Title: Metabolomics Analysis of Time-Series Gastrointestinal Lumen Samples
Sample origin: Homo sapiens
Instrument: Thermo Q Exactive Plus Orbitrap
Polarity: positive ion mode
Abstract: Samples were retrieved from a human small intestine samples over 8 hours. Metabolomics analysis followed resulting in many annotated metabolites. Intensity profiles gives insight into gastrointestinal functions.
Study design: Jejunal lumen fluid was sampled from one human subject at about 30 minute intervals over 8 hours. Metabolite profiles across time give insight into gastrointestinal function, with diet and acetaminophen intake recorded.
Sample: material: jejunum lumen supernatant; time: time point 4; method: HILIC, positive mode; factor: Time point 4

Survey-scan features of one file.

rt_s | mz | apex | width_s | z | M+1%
288 | 317.0664 | 2.6e5 | 9 | - | -
288 | 214.0711 | 2.4e5 | 6 | - | -
288 | 585.2721 | 2.4e6 | 2 | 1 | 35
288 | 88.1123 | 1.4e6 | 3 | - | -
288 | 584.2641 | 6.5e5 | 3 | - | -
288 | 655.2780 | 3.6e5 | 5 | 1 | 43
288 | 607.2539 | 2.6e5 | 2 | - | -
288 | 92.0371 | 3.3e5 | 5 | - | -
288 | 60.0641 | 2.9e5 | 14 | - | -
288 | 198.1774 | 2.5e5 | 3 | - | -
289 | 444.3118 | 4.1e5 | 4 | 1 | 29
289 | 116.1436 | 3.4e5 | 37 | - | -
289 | 118.0865 | 3.4e5 | 38 | - | -
289 | 583.2560 | 2.7e5 | 4 | - | -
289 | 130.1594 | 2.6e5 | 19 | - | -
289 | 102.1280 | 2.1e6 | 7 | - | -
289 | 257.1139 | 1.4e6 | 4 | 1 | 17
289 | 274.2748 | 5.3e5 | 27 | - | -
289 | 103.9558 | 3.5e5 | 34 | - | -
289 | 247.1674 | 3.0e5 | 20 | - | -
290 | 286.2748 | 1.7e6 | 2 | 1 | 20
290 | 88.1123 | 1.3e6 | 4 | - | -
290 | 101.0793 | 6.2e5 | 36 | - | -
290 | 268.2642 | 4.5e5 | 2 | - | -
290 | 472.3042 | 1.9e6 | 10 | 1 | 33
290 | 585.3771 | 7.4e5 | 3 | 1 | 34
290 | 497.3865 | 4.5e5 | 3 | - | -
291 | 481.2194 | 6.1e5 | 4 | - | -
291 | 750.4335 | 2.9e5 | 2 | - | -
291 | 312.2176 | 2.7e5 | 3 | - | -
291 | 488.2786 | 2.6e5 | 3 | - | -
291 | 91.0544 | 1.5e6 | 2 | - | -
293 | 119.0858 | 1.3e6 | 6 | - | -
293 | 201.1641 | 8.9e5 | 4 | - | -
293 | 450.3804 | 4.8e5 | 3 | - | -
293 | 881.6269 | 3.9e5 | 4 | - | -
293 | 105.0701 | 2.3e6 | 3 | - | -
293 | 77.0387 | 2.1e6 | 10 | - | -
293 | 339.2690 | 2.0e6 | 10 | 1 | 35
293 | 129.0701 | 1.1e6 | 3 | - | -
293 | 214.1022 | 1.0e6 | 110 | - | -
293 | 108.3288 | 7.6e5 | 5 | - | -
293 | 143.0858 | 6.5e5 | 4 | - | -
293 | 214.0308 | 6.2e5 | 5 | - | -
293 | 103.8260 | 4.9e5 | 6 | - | -
293 | 163.1121 | 4.0e5 | 3 | - | -
294 | 103.5753 | 1.8e6 | 5 | - | -
294 | 510.3819 | 1.3e6 | 11 | - | -
294 | 131.0858 | 8.2e5 | 4 | - | -
294 | 95.0493 | 7.3e5 | 19 | - | -
294 | 450.1390 | 6.6e5 | 4 | - | -
294 | 79.0543 | 6.5e5 | 4 | - | -
294 | 121.1014 | 6.0e5 | 4 | - | -
294 | 116.8374 | 5.9e5 | 5 | - | -
294 | 147.1171 | 5.2e5 | 4 | - | -
294 | 434.8028 | 3.1e5 | 3 | - | -
294 | 215.1800 | 2.4e5 | 5 | - | -
294 | 103.5730 | 2.5e6 | 5 | - | -
294 | 450.4974 | 1.1e6 | 6 | 1 | 20
294 | 108.3264 | 1.0e6 | 9 | - | -
294 | 116.8347 | 9.2e5 | 5 | - | -
294 | 115.0544 | 8.4e5 | 7 | - | -
294 | 133.1015 | 6.6e5 | 4 | - | -
294 | 177.1278 | 6.4e5 | 2 | - | -
294 | 304.1749 | 4.9e5 | 4 | - | -
294 | 95.0857 | 4.4e5 | 4 | - | -
294 | 161.1329 | 4.1e5 | 6 | - | -
294 | 175.1486 | 4.1e5 | 3 | - | -
294 | 158.0816 | 2.6e5 | 5 | - | -
294 | 117.0859 | 2.3e5 | 5 | - | -
294 | 103.8239 | 6.9e5 | 6 | - | -
294 | 93.0701 | 6.7e5 | 5 | - | -
294 | 117.0701 | 6.6e5 | 6 | - | -
294 | 99.9575 | 2.7e5 | 5 | - | -
294 | 433.1449 | 2.4e5 | 3 | 3 | 111
295 | 88.0759 | 2.6e6 | 4 | - | -
295 | 494.3598 | 1.1e6 | 13 | - | -
295 | 321.2584 | 6.2e5 | 4 | - | -
295 | 432.1548 | 7.3e5 | 6 | - | -
296 | 450.1553 | 6.0e5 | 6 | - | -
296 | 414.1513 | 4.9e5 | 5 | - | -
296 | 495.3633 | 2.6e5 | 12 | - | -
297 | 203.1395 | 5.3e5 | 2 | - | -
297 | 412.2859 | 2.6e5 | 4 | - | -
297 | 77.0386 | 1.9e6 | 4 | - | -
297 | 216.0960 | 8.2e5 | 4 | - | -
297 | 214.0337 | 7.5e5 | 4 | - | -
297 | 236.0745 | 7.4e5 | 6 | - | -
297 | 214.1057 | 4.7e5 | 4 | - | -
297 | 506.3305 | 6.4e5 | 2 | - | -
297 | 367.1300 | 4.5e5 | 3 | - | -
297 | 304.1770 | 4.1e5 | 4 | - | -
297 | 195.1232 | 4.0e5 | 4 | - | -
297 | 118.0864 | 3.7e5 | 1 | - | -
298 | 430.2964 | 1.6e6 | 4 | 1 | 22
298 | 321.2585 | 4.2e5 | 4 | - | -
298 | 127.0916 | 2.9e5 | 4 | - | -
299 | 155.0859 | 4.4e5 | 5 | - | -
299 | 157.1016 | 4.1e5 | 5 | - | -
299 | 113.0799 | 2.7e5 | 4 | - | -
299 | 112.8290 | 1.8e6 | 5 | - | -
299 | 112.8315 | 1.1e6 | 5 | - | -
299 | 93.0701 | 8.6e5 | 2 | - | -
299 | 145.1015 | 7.6e5 | 4 | - | -
299 | 141.0702 | 6.3e5 | 4 | - | -
299 | 159.1172 | 5.8e5 | 4 | - | -
299 | 447.6953 | 4.5e5 | 4 | - | -
300 | 115.0545 | 1.4e6 | 2 | - | -
300 | 287.2054 | 1.1e6 | 4 | - | -
300 | 128.0623 | 8.9e5 | 5 | - | -
300 | 129.0701 | 8.5e5 | 5 | - | -
300 | 133.1015 | 8.5e5 | 5 | - | -
300 | 107.0858 | 6.4e5 | 5 | - | -
300 | 81.0700 | 5.3e5 | 5 | - | -
300 | 169.1016 | 4.3e5 | 4 | - | -
300 | 452.9727 | 4.3e5 | 4 | - | -
300 | 103.0544 | 4.0e5 | 3 | - | -
300 | 142.0781 | 3.8e5 | 4 | - | -
300 | 80.0496 | 3.7e5 | 2 | - | -
301 | 124.0760 | 9.0e5 | 6 | - | -
301 | 432.4706 | 3.7e5 | 2 | - | -
302 | 119.0688 | 4.0e5 | 101 | - | -
302 | 114.0915 | 3.1e5 | 3 | - | -
302 | 88.1123 | 1.4e6 | 3 | - | -
302 | 152.1074 | 4.9e5 | 5 | - | -
303 | 228.1966 | 5.1e5 | 5 | - | -
303 | 216.1025 | 4.4e5 | 4 | - | -
303 | 230.1185 | 4.0e5 | 15 | - | -
303 | 481.3646 | 3.6e5 | 3 | - | -
303 | 226.1809 | 3.9e5 | 4 | - | -
303 | 254.1241 | 2.6e5 | 2 | - | -
303 | 512.3052 | 2.6e5 | 4 | - | -
303 | 276.1087 | 2.5e5 | 3 | - | -
303 | 168.1236 | 2.4e5 | 2 | - | -
303 | 244.1914 | 2.4e5 | 3 | - | -
304 | 473.3081 | 4.3e5 | 9 | - | -
304 | 171.1496 | 3.7e5 | 31 | - | -
304 | 180.1023 | 2.8e5 | 4 | - | -
304 | 102.1280 | 2.6e6 | 7 | - | -
304 | 203.1395 | 4.1e5 | 2 | - | -
304 | 192.0660 | 2.3e5 | 3 | - | -
305 | 310.2022 | 1.7e6 | 4 | 1 | 17
305 | 134.0815 | 1.5e6 | 3 | - | -
305 | 214.1493 | 7.3e5 | 6 | - | -
305 | 62.5965 | 3.3e5 | 3 | - | -
305 | 79.0214 | 3.0e5 | 20 | - | -
305 | 480.3334 | 3.0e5 | 3 | - | -
305 | 574.3423 | 3.0e5 | 3 | - | -
305 | 289.0476 | 7.7e5 | 4 | - | -
305 | 214.0745 | 5.3e5 | 26 | - | -
305 | 291.0459 | 3.8e5 | 3 | - | -
305 | 561.3663 | 2.5e5 | 4 | - | -
306 | 172.1197 | 1.1e6 | 4 | - | -
306 | 292.0664 | 7.1e5 | 4 | - | -
306 | 228.1229 | 5.9e5 | 3 | - | -
306 | 116.0790 | 4.7e5 | 3 | - | -
306 | 103.9558 | 4.3e5 | 10 | - | -
307 | 118.0823 | 1.9e6 | 4 | - | -
307 | 175.1386 | 7.4e5 | 3 | - | -
307 | 231.1417 | 4.7e5 | 3 | - | -
307 | 136.0486 | 3.9e5 | 4 | - | -
307 | 180.1600 | 2.9e5 | 20 | - | -
307 | 494.2947 | 2.8e5 | 5 | - | -
307 | 210.0767 | 2.3e6 | 5 | 1 | 11
307 | 166.1231 | 5.3e5 | 4 | - | -
307 | 111.0919 | 3.6e5 | 11 | - | -
307 | 295.0854 | 3.2e5 | 3 | - | -
307 | 294.0647 | 3.2e5 | 4 | - | -
307 | 60.0447 | 1.3e6 | 20 | - | -
308 | 88.1123 | 1.8e6 | 6 | - | -
308 | 386.2912 | 6.5e5 | 4 | - | -
308 | 350.1456 | 4.5e5 | 3 | - | -
308 | 60.0641 | 4.0e5 | 30 | - | -
308 | 104.0709 | 3.4e5 | 3 | - | -
308 | 204.1025 | 2.4e5 | 4 | - | -
308 | 378.1770 | 2.3e5 | 3 | - | -
308 | 152.0710 | 7.5e5 | 5 | - | -
308 | 214.1460 | 6.5e5 | 10 | - | -
308 | 171.0656 | 3.3e5 | 4 | - | -
308 | 550.3422 | 3.1e5 | 6 | 1 | 48
309 | 166.0867 | 3.5e5 | 5 | - | -
309 | 621.4241 | 1.0e6 | 3 | 1 | 39
309 | 624.4427 | 8.0e5 | 3 | 1 | 32
309 | 343.2966 | 2.7e5 | 3 | - | -
309 | 111.0556 | 2.2e5 | 15 | - | -
310 | 330.2284 | 1.4e6 | 3 | 1 | 19
310 | 530.3470 | 4.4e5 | 4 | 1 | 35
310 | 116.1437 | 3.6e5 | 19 | - | -
310 | 260.1864 | 2.6e5 | 3 | - | -
310 | 74.0966 | 1.5e6 | 11 | - | -
310 | 512.2688 | 5.2e5 | 3 | 1 | 34
310 | 203.1394 | 3.0e5 | 3 | - | -
311 | 490.3540 | 1.8e6 | 3 | 1 | 29
311 | 84.0810 | 1.0e6 | 17 | - | -
311 | 566.4204 | 6.9e5 | 3 | 1 | 35
311 | 128.0821 | 6.1e5 | 3 | - | -
311 | 454.3325 | 4.7e5 | 3 | 1 | 38
311 | 384.2754 | 3.9e5 | 5 | - | -
311 | 60.0447 | 1.2e6 | 4 | - | -
312 | 214.0310 | 6.8e5 | 10 | - | -
312 | 400.2703 | 5.3e5 | 3 | 1 | 24
312 | 506.3489 | 4.8e5 | 3 | 1 | 38
312 | 523.3754 | 4.1e5 | 3 | 1 | 39
312 | 430.2962 | 3.9e5 | 3 | 1 | 24
312 | 214.0712 | 3.0e5 | 11 | - | -
312 | 515.3163 | 1.4e6 | 4 | 1 | 31
312 | 551.4070 | 8.2e5 | 3 | 1 | 31
312 | 497.3867 | 3.3e5 | 19 | - | -
313 | 99.0919 | 3.2e5 | 3 | - | -
313 | 524.3592 | 2.2e5 | 3 | - | -
313 | 74.0966 | 1.4e6 | 3 | 1 | 7
313 | 342.2283 | 2.3e5 | 3 | - | -
314 | 699.2863 | 8.6e5 | 2 | 1 | 38
314 | 543.3476 | 6.9e5 | 4 | 1 | 35
314 | 520.2717 | 5.5e5 | 4 | 1 | 31
314 | 214.1500 | 5.0e5 | 3 | - | -
314 | 392.2555 | 4.3e5 | 3 | - | -
314 | 136.0761 | 3.9e5 | 8 | - | -
314 | 102.1280 | 2.2e6 | 2 | - | -
314 | 465.3334 | 1.5e6 | 4 | 1 | 28
314 | 493.3647 | 1.1e6 | 5 | 1 | 32
314 | 508.3769 | 7.2e5 | 7 | - | -
314 | 151.0969 | 5.2e5 | 30 | - | -
314 | 412.2856 | 3.1e5 | 5 | 1 | 38
314 | 89.0421 | 2.5e5 | 2 | - | -
314 | 100.1123 | 2.3e5 | 10 | - | -
315 | 146.9807 | 1.5e6 | 29 | - | -
315 | 60.0447 | 1.3e6 | 12 | - | -
315 | 189.1239 | 3.7e5 | 2 | - | -
316 | 61.0400 | 5.1e5 | 24 | - | -
316 | 214.0334 | 6.4e5 | 8 | - | -
316 | 165.0915 | 6.4e5 | 3 | - | -
316 | 429.3738 | 4.3e5 | 3 | 1 | 31
317 | 114.0665 | 2.3e6 | 5 | - | -
317 | 204.1027 | 2.3e5 | 4 | - | -
317 | 509.3799 | 2.3e5 | 7 | - | -
317 | 135.1019 | 5.4e5 | 31 | - | -
318 | 104.1069 | 2.1e6 | 2 | - | -
318 | 431.3853 | 3.9e5 | 22 | 1 | 30
318 | 360.2755 | 2.3e5 | 3 | - | -
318 | 86.0966 | 1.1e6 | 3 | - | -
318 | 84.0810 | 1.1e6 | 35 | - | -
318 | 214.1464 | 6.9e5 | 6 | 1 | 11
318 | 428.3167 | 4.3e5 | 3 | - | -
318 | 358.2598 | 3.5e5 | 3 | - | -
318 | 180.1025 | 3.0e5 | 5 | - | -
319 | 102.1280 | 2.0e6 | 3 | - | -
319 | 74.0966 | 1.6e6 | 6 | - | -
319 | 717.5921 | 1.1e6 | 5 | - | -
319 | 123.1000 | 5.1e5 | 21 | - | -
319 | 203.1395 | 5.0e5 | 3 | - | -
319 | 214.0359 | 4.3e5 | 5 | - | -
319 | 255.1135 | 2.9e5 | 3 | - | -
319 | 209.1291 | 2.3e5 | 2 | - | -
320 | 392.2554 | 1.7e6 | 3 | 1 | 25
320 | 88.1123 | 1.9e6 | 22 | - | -
320 | 77.0388 | 1.7e6 | 22 | - | -
320 | 718.5954 | 4.8e5 | 5 | - | -
320 | 545.3630 | 3.7e5 | 4 | 1 | 42
321 | 517.3318 | 4.6e5 | 3 | - | -
321 | 114.1607 | 3.4e5 | 3 | - | -
321 | 60.0811 | 2.7e5 | 3 | - | -
321 | 139.1233 | 2.3e5 | 20 | - | -
321 | 247.1664 | 1.7e6 | 4 | 1 | 12
321 | 112.1575 | 7.9e5 | 4 | - | -
321 | 434.3286 | 3.6e5 | 1 | - | -
321 | 512.2688 | 2.6e5 | 3 | - | -
321 | 760.1997 | 2.6e5 | 4 | 1 | 30
321 | 114.0916 | 7.1e5 | 8 | - | -
321 | 529.2955 | 6.8e5 | 3 | 1 | 35
321 | 461.3748 | 3.7e5 | 4 | - | -
321 | 104.4002 | 3.1e5 | 2 | - | -
321 | 103.8149 | 3.1e5 | 2 | - | -
321 | 438.2987 | 2.7e5 | 4 | - | -
321 | 148.1143 | 2.5e5 | 2 | - | -
322 | 232.0975 | 1.3e6 | 3 | 1 | 15
322 | 163.1333 | 1.2e6 | 39 | - | -
322 | 111.0919 | 4.3e5 | 20 | - | -
322 | 642.4227 | 2.8e5 | 2 | - | -
322 | 304.1765 | 2.6e5 | 3 | - | -
322 | 214.0312 | 6.3e5 | 5 | - | -
323 | 186.0767 | 2.2e5 | 4 | - | -
323 | 478.2999 | 1.7e6 | 3 | 1 | 27
323 | 531.3479 | 1.6e6 | 3 | 1 | 29
323 | 496.3108 | 8.5e5 | 3 | 1 | 43
323 | 559.3793 | 5.6e5 | 2 | 1 | 31
323 | 214.1059 | 4.7e5 | 75 | - | -
323 | 259.1482 | 3.2e5 | 23 | - | -
324 | 514.3212 | 2.1e6 | 3 | 1 | 34
324 | 288.1928 | 4.3e5 | 4 | - | -
324 | 536.3031 | 2.4e5 | 2 | - | -
324 | 243.1347 | 2.1e6 | 4 | 1 | 12
324 | 102.1280 | 1.6e6 | 3 | - | -
325 | 481.3286 | 1.3e6 | 3 | 1 | 29
325 | 509.3599 | 6.2e5 | 3 | - | -
325 | 508.3763 | 6.1e5 | 7 | - | -
325 | 434.2033 | 3.6e5 | 3 | 1 | 14
325 | 137.0462 | 2.9e5 | 3 | - | -
325 | 486.2845 | 2.4e5 | 2 | - | -
325 | 472.3047 | 9.5e5 | 5 | 1 | 28
325 | 464.3020 | 3.9e5 | 3 | - | -
325 | 553.3865 | 2.9e5 | 2 | - | -
326 | 551.4075 | 1.2e6 | 2 | 1 | 43
326 | 525.3550 | 5.2e5 | 2 | - | -
326 | 550.3871 | 2.9e5 | 2 | - | -
326 | 494.3605 | 2.8e5 | 5 | - | -
326 | 152.1074 | 2.5e5 | 3 | - | -
326 | 233.1505 | 2.3e5 | 3 | - | -
326 | 506.3487 | 2.4e6 | 2 | 1 | 35
326 | 570.3570 | 1.2e6 | 2 | 1 | 32
326 | 197.1024 | 6.8e5 | 4 | - | -
326 | 118.0865 | 5.8e5 | 24 | - | -
326 | 63.1475 | 3.4e5 | 2 | - | -
326 | 488.3382 | 3.3e5 | 2 | 1 | 38
326 | 528.3315 | 3.3e5 | 2 | - | -
326 | 564.4026 | 2.9e5 | 2 | 1 | 42
326 | 142.0043 | 2.3e5 | 8 | - | -
327 | 548.3732 | 9.8e5 | 3 | 1 | 33
327 | 60.4809 | 9.7e5 | 2 | - | -
327 | 402.2861 | 9.3e5 | 2 | 1 | 22
327 | 60.4819 | 4.3e5 | 2 | - | -
327 | 272.1863 | 3.8e5 | 3 | - | -
327 | 136.0827 | 3.2e5 | 2 | - | -
327 | 60.5924 | 3.0e5 | 2 | - | -
327 | 602.3940 | 2.8e5 | 2 | - | -
327 | 92.0371 | 2.5e5 | 9 | - | -
327 | 566.3233 | 4.8e5 | 2 | - | -
327 | 60.7048 | 3.0e5 | 2 | - | -
328 | 102.1280 | 1.5e6 | 2 | - | -
328 | 72.0809 | 1.1e6 | 1 | - | -
328 | 88.0760 | 2.6e6 | 4 | - | -
328 | 74.0966 | 1.4e6 | 5 | 1 | 7
328 | 480.3461 | 3.7e5 | 3 | - | -
329 | 144.9825 | 2.6e6 | 17 | - | -
329 | 214.1499 | 5.0e5 | 3 | - | -
329 | 130.5866 | 4.7e5 | 2 | - | -
329 | 580.4101 | 3.7e5 | 3 | - | -
329 | 130.5898 | 2.8e5 | 3 | - | -
329 | 137.0713 | 6.3e5 | 6 | - | -
329 | 400.2190 | 3.1e5 | 3 | - | -
329 | 510.3568 | 2.6e6 | 3 | 1 | 27
329 | 102.1280 | 1.4e6 | 3 | - | -
329 | 214.0340 | 6.1e5 | 6 | - | -
330 | 528.3003 | 1.0e6 | 6 | 1 | 29
330 | 578.3945 | 4.5e5 | 2 | - | -
330 | 320.1613 | 3.7e5 | 2 | - | -
330 | 234.1356 | 2.8e5 | 3 | - | -
330 | 130.0827 | 8.9e5 | 2 | - | -
330 | 125.0001 | 8.5e5 | 3 | - | -
330 | 508.3412 | 7.1e5 | 2 | - | -
330 | 130.0858 | 5.6e5 | 2 | - | -
330 | 86.0966 | 4.5e5 | 4 | - | -
330 | 499.3042 | 3.2e5 | 2 | - | -
330 | 130.3336 | 2.3e5 | 2 | - | -
331 | 184.0738 | 1.8e6 | 3 | - | -
331 | 98.9844 | 6.3e5 | 3 | - | -
331 | 124.3337 | 2.5e5 | 2 | - | -
331 | 545.3639 | 1.4e6 | 5 | - | -
331 | 124.0827 | 1.0e6 | 2 | - | -
331 | 124.0871 | 5.5e5 | 30 | - | -
331 | 214.1452 | 5.0e5 | 3 | - | -
331 | 550.3878 | 4.9e5 | 2 | - | -
331 | 212.0747 | 3.0e5 | 12 | - | -
331 | 133.1015 | 3.0e5 | 3 | - | -
332 | 129.3304 | 2.1e6 | 3 | - | -
332 | 129.3335 | 1.3e6 | 3 | - | -
332 | 116.0712 | 9.8e5 | 3 | - | -
332 | 214.0313 | 5.2e5 | 2 | - | -
332 | 116.3195 | 4.6e5 | 3 | - | -
332 | 517.5398 | 4.5e5 | 1 | - | -
332 | 129.5842 | 3.9e5 | 3 | - | -
332 | 93.0701 | 3.9e5 | 2 | - | -
332 | 129.0701 | 3.5e5 | 3 | - | -
332 | 145.1015 | 3.5e5 | 3 | - | -
332 | 120.8222 | 2.3e5 | 2 | - | -
332 | 77.0388 | 2.0e6 | 17 | - | -
332 | 125.0738 | 1.8e6 | 3 | - | -
332 | 116.0686 | 1.7e6 | 3 | - | -
332 | 91.0544 | 1.6e6 | 3 | - | -
332 | 485.2900 | 1.2e6 | 3 | - | -
332 | 105.0701 | 1.1e6 | 2 | - | -
332 | 126.0222 | 1.1e6 | 2 | - | -
332 | 558.3588 | 1.1e6 | 2 | 1 | 13
332 | 125.0767 | 1.1e6 | 3 | - | -
332 | 120.5712 | 9.5e5 | 3 | - | -
332 | 338.3427 | 8.3e5 | 13 | - | -
332 | 129.5812 | 5.6e5 | 2 | - | -
332 | 119.0858 | 5.5e5 | 3 | - | -
332 | 125.3246 | 5.2e5 | 3 | - | -
332 | 120.5740 | 5.2e5 | 3 | - | -
332 | 499.3218 | 5.1e5 | 2 | - | -
332 | 128.0623 | 4.7e5 | 2 | - | -
332 | 304.1763 | 4.0e5 | 3 | - | -
332 | 116.3220 | 3.1e5 | 3 | - | -
332 | 462.2685 | 2.9e5 | 3 | - | -
332 | 125.3275 | 2.5e5 | 3 | - | -
332 | 208.0645 | 2.5e5 | 2 | - | -
333 | 233.1503 | 4.7e5 | 2 | - | -
333 | 500.5170 | 3.6e5 | 3 | - | -
333 | 548.3729 | 1.2e6 | 3 | 1 | 31
